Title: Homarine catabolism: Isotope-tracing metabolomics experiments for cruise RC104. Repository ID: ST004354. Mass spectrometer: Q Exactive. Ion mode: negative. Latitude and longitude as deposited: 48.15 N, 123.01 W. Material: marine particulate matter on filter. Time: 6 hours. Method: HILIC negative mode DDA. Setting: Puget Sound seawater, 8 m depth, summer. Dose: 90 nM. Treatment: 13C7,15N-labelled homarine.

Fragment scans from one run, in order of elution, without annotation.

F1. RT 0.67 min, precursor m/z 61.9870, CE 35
(61.9952, 48),(61.9872, 100),(60.9919, 1)

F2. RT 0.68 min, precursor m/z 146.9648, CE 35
(140.1641, 2),(120.0557, 3),(119.0240, 4),(105.0445, 5),(91.0289, 3),(65.0132, 3),(61.9871, 100)

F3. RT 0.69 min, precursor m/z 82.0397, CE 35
(82.0398, 100),(66.9580, 15),(66.0166, 4),(66.0086, 12),(65.9972, 12),(64.0181, 7),(63.9934, 2)

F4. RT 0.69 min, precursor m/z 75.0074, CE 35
(75.0076, 100),(73.1323, 3),(72.7974, 4),(70.4128, 3),(63.6655, 3),(59.9661, 11),(59.3806, 4),(54.0849, 3)

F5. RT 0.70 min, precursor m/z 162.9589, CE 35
(162.9591, 9),(140.9771, 31),(136.0506, 4),(122.9664, 39),(121.0509, 20),(82.0398, 3),(61.9872, 4),(56.9946, 100)

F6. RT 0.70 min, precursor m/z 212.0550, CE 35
(156.0116, 19),(148.1122, 61),(146.0965, 35),(141.0005, 38),(136.0427, 22),(134.0271, 3),(93.0333, 3),(92.0493, 27),(64.9690, 100),(63.9612, 48)

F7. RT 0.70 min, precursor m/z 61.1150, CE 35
(60.9919, 100)

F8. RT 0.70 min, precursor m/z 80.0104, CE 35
(75.0851, 51),(69.8985, 60),(63.9613, 54),(61.9694, 100)

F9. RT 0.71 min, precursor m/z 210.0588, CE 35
(210.0589, 100),(183.0668, 4),(156.0556, 2),(156.0116, 59),(146.0966, 2),(141.0006, 67),(92.0493, 6),(91.0414, 2),(64.9690, 14),(63.9612, 13)

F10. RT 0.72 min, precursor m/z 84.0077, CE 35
(74.0559, 37),(68.9551, 43),(57.0333, 100),(54.9333, 39)

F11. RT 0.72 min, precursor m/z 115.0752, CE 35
(115.0753, 100),(97.9301, 17),(73.0394, 14),(71.0490, 15),(71.0125, 14)

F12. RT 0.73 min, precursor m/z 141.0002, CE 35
(141.0007, 46),(114.0087, 9),(107.0673, 7),(99.0550, 10),(93.0333, 12),(91.0111, 9),(74.9925, 100),(63.9612, 59)

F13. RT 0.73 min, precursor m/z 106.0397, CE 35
(106.0399, 100),(96.0211, 1),(68.9309, 1),(65.0133, 14),(64.0180, 12),(59.9953, 1)

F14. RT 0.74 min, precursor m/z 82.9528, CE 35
(82.9529, 100),(66.9580, 6)

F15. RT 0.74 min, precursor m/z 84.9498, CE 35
(84.9499, 100),(68.9550, 5)

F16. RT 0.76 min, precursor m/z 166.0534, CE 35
(166.0535, 100),(80.9640, 3),(79.9561, 48)

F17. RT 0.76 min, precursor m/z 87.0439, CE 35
(87.0439, 100),(69.0443, 4),(67.0385, 4)

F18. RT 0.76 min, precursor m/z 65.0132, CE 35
(65.0133, 100),(64.9690, 1),(64.0054, 3)

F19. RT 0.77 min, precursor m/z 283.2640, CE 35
(283.2641, 100)

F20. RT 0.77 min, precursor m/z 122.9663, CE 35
(96.0487, 5),(96.0443, 15),(82.9528, 13),(82.0285, 30),(81.0446, 100),(80.0452, 7),(64.0182, 9),(59.9841, 12),(58.0287, 14),(56.9946, 48)

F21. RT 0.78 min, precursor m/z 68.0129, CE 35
(68.0129, 100),(65.9973, 2),(52.0984, 1),(50.0024, 43)

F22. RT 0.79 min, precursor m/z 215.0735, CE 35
(215.0735, 100),(149.1154, 13),(147.0997, 7),(144.0079, 4),(143.9997, 5),(142.9963, 4),(138.0384, 3),(93.0527, 4),(66.9648, 20),(65.9570, 11)

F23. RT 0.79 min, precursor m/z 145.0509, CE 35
(145.0509, 47),(118.0399, 100),(100.9247, 10),(99.0804, 10),(58.9816, 7),(56.9946, 9)

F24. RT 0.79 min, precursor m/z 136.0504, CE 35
(136.0508, 100),(118.0398, 50),(109.0394, 36),(96.0317, 40),(95.0239, 29),(94.0398, 24),(67.0289, 21),(65.0133, 36),(63.9612, 25),(62.0685, 17)

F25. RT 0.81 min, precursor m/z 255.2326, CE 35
(255.2328, 100)

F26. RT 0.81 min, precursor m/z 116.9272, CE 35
(116.9274, 100),(99.9246, 20),(90.0085, 2),(73.0283, 2),(71.0490, 1),(60.9918, 1)

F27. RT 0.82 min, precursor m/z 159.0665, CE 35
(159.0665, 38),(132.0555, 31),(118.9408, 33),(118.0399, 15),(106.0399, 19),(93.0528, 12),(91.0289, 11),(78.9176, 100),(65.0133, 27),(61.9872, 9)

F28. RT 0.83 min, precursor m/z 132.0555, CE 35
(132.0556, 100),(114.9243, 5),(105.0446, 28),(93.0000, 10),(91.0289, 100),(81.0446, 20),(77.0132, 10),(67.0289, 66),(65.0132, 19),(64.0179, 5)

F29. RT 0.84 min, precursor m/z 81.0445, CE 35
(81.0446, 100),(78.9124, 1),(65.0133, 19),(64.0181, 6)

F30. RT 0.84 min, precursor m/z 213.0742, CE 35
(213.0779, 100),(149.1155, 11),(147.0998, 7),(142.0040, 4),(141.0005, 3),(136.0427, 3),(93.0526, 3),(92.0493, 3),(64.9690, 20),(63.9612, 9)

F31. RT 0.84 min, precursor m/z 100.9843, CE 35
(96.0800, 11),(84.9497, 11),(76.9161, 12),(74.9926, 22),(61.9871, 18),(60.9918, 39),(58.0285, 24),(56.9946, 100)

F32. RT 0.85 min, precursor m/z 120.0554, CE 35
(120.0555, 100),(108.9257, 2),(105.0320, 2),(79.9801, 2),(79.9562, 3),(79.0289, 4),(65.9973, 3),(65.0132, 3),(63.9712, 2),(61.9871, 5)

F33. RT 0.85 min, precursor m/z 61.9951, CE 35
(61.9952, 49),(61.9871, 100),(60.9919, 1)

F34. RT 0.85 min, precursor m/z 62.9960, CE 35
(62.9962, 100)

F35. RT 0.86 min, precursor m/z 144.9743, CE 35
(118.0398, 100),(111.8700, 14),(100.9246, 21),(99.0801, 17)

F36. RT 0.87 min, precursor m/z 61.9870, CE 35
(61.9952, 48),(61.9871, 100),(60.9919, 1)

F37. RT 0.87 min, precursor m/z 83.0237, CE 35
(83.0238, 100),(66.9580, 53)

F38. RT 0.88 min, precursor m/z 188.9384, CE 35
(188.9387, 100),(162.9593, 5),(147.0664, 3),(120.0555, 2),(106.0398, 2),(82.9530, 11),(82.0398, 2),(59.9841, 19),(56.9946, 88)

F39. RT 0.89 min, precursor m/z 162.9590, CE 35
(162.9592, 10),(140.9770, 30),(136.0506, 4),(122.9664, 37),(121.0508, 21),(82.0397, 5),(65.0132, 2),(61.9871, 2),(56.9945, 100)

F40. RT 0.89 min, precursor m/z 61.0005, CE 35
(60.9918, 100)

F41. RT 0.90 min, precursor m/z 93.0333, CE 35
(93.0333, 100),(74.9895, 1),(73.0103, 3),(66.0337, 1),(66.0166, 1),(65.9973, 2),(65.0385, 2),(65.0133, 4),(60.0610, 1)

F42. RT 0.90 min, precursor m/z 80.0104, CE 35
(69.4569, 85),(69.2323, 100),(56.6107, 96),(54.8621, 94),(53.7192, 90),(52.6782, 81)

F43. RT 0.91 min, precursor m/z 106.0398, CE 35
(106.0398, 100),(79.0289, 1),(65.0133, 14),(64.0180, 11),(59.9952, 1)

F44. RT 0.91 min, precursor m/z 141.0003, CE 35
(141.0006, 45),(93.0333, 8),(78.9378, 7),(74.9926, 100),(63.9612, 40)

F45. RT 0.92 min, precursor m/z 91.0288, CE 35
(91.0289, 100),(75.9609, 2),(74.9895, 20),(72.0784, 1),(72.0489, 1),(69.0215, 1),(65.0133, 3),(64.0180, 5),(59.9660, 3),(50.0024, 28)

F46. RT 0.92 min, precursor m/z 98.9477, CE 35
(98.9478, 100),(82.9555, 1),(82.9530, 3),(72.0862, 1)

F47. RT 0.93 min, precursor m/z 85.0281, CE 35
(85.0282, 38),(68.9550, 100)

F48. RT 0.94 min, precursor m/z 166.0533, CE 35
(166.0535, 100),(80.9639, 4),(79.9561, 48)

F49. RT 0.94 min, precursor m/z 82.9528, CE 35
(82.9529, 100),(66.9580, 5)

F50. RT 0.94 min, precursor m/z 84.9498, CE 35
(84.9499, 100),(68.9550, 5)

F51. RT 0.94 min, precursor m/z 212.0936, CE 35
(156.0116, 19),(148.1122, 60),(146.0965, 36),(141.0005, 40),(136.0427, 23),(134.0272, 3),(93.0333, 4),(92.0493, 28),(64.9690, 100),(63.9612, 47)

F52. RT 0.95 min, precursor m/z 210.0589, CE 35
(210.0589, 100),(183.0669, 4),(156.0555, 3),(156.0115, 58),(146.0966, 2),(141.0005, 76),(93.0332, 2),(92.0492, 8),(64.9690, 14),(63.9612, 15)

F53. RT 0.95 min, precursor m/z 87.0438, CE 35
(87.0439, 100),(83.2697, 4),(79.6395, 4),(76.0058, 4),(71.8461, 4),(51.8112, 5)

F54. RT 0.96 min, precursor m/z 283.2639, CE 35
(283.2640, 100)

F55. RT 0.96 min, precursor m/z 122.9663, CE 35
(96.0443, 16),(95.0602, 14),(91.0483, 9),(82.9529, 16),(82.0285, 31),(81.0445, 100),(60.9919, 8),(59.9839, 26),(58.0286, 23),(56.9946, 71)

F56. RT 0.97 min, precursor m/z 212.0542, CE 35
(156.0116, 19),(148.1122, 62),(146.0966, 35),(141.0005, 41),(136.0427, 23),(134.0270, 4),(93.0334, 4),(92.0493, 30),(64.9690, 100),(63.9612, 46)

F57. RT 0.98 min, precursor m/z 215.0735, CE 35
(215.0735, 100),(149.1154, 13),(147.0998, 9),(144.0080, 5),(143.9997, 6),(142.9963, 4),(93.0527, 5),(92.0492, 3),(66.9648, 23),(65.9570, 11)

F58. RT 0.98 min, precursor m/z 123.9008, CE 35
(123.9009, 100),(82.0398, 6),(82.0285, 2)

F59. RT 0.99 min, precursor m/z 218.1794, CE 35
(212.1601, 100),(198.1540, 81),(129.0523, 74),(114.0725, 82),(96.0461, 77),(91.0712, 90),(54.9208, 77)

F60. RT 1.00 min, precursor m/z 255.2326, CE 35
(255.2327, 100)
